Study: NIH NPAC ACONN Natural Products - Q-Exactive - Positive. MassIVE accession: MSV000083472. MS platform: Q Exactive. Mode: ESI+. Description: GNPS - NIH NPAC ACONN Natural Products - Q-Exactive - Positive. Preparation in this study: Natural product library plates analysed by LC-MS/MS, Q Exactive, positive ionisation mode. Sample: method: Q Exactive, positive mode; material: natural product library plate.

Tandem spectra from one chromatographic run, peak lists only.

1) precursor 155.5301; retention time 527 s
mz,intensity
131.9743,674
113.9637,999
110.0713,111
108.9585,65
90.9477,446
72.9374,749

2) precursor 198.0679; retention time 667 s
mz,intensity
198.0674,999
181.0653,131
57.9557,51

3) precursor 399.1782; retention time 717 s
mz,intensity
399.1785,999
296.2934,100
262.9207,92
231.1005,115
201.0904,91
195.1012,102
194.9356,106
179.0699,108
165.0543,94
106.8514,56
68.0759,57
64.9777,113
55.9776,56

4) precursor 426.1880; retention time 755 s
mz,intensity
370.1263,314
369.1240,132
314.0633,999
313.0604,792
312.0596,170
275.2253,38
122.0870,37
85.0652,35
78.9485,34
66.0785,32

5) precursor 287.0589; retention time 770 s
mz,intensity
287.0591,400
267.0183,384
222.2624,115
200.1980,114
200.1314,109
119.8986,117
93.0362,105
56.9653,999

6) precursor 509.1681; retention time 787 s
mz,intensity
449.1467,999
427.1661,109
375.0508,68
149.8999,58
113.8801,56
104.9923,195

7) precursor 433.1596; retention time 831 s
mz,intensity
433.1599,67
415.1493,682
393.1673,289
391.1494,56
373.1412,32
351.1566,100
349.1030,101
62.9822,999

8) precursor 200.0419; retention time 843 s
mz,intensity
200.0422,999
194.8745,43
172.0838,106
172.0474,428
159.0440,78
155.8253,39
154.0726,42
144.0891,83
142.9392,43
132.9954,55
130.0729,39
130.0618,37

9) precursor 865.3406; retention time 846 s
mz,intensity
449.1550,215
439.1712,214
354.7906,45
267.0629,52
249.0523,999
227.0934,37
227.0705,923
187.8938,44
144.8224,39
130.0082,54
123.0420,55
55.9428,37

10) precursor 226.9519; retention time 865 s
mz,intensity
212.0467,28
199.0753,355
199.0390,431
185.0598,38
184.0523,55
181.0646,55
171.0805,148
171.0441,46
159.0439,76
158.9640,53
155.0854,42
154.0775,23
153.0701,41
143.0856,137
128.0619,72
90.9767,999

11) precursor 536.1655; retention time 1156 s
mz,intensity
437.9129,51
415.0370,105
359.0261,89
344.9765,111
299.0621,999
283.0270,60
281.0507,129
270.2284,49
239.0934,65
216.0899,49
167.0553,370
159.8933,49
149.0449,218
91.0576,198
73.0470,76

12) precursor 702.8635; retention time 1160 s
mz,intensity
650.2654,33
542.5899,33
523.7391,30
508.3594,31
470.9147,32
443.9641,30
424.8446,29
362.9268,126
294.9396,36
293.8712,30
226.9514,999
181.8026,30
158.9640,376
90.9765,338

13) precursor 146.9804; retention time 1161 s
mz,intensity
146.9802,37
142.0255,136
124.0149,999
123.9644,677
122.0193,41
105.9537,70
97.0076,49
64.9276,130

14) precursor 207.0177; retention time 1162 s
mz,intensity
184.0014,114
165.9908,88
156.9907,51
142.9754,22
133.9746,408
116.9718,55
115.9640,999
84.9598,34
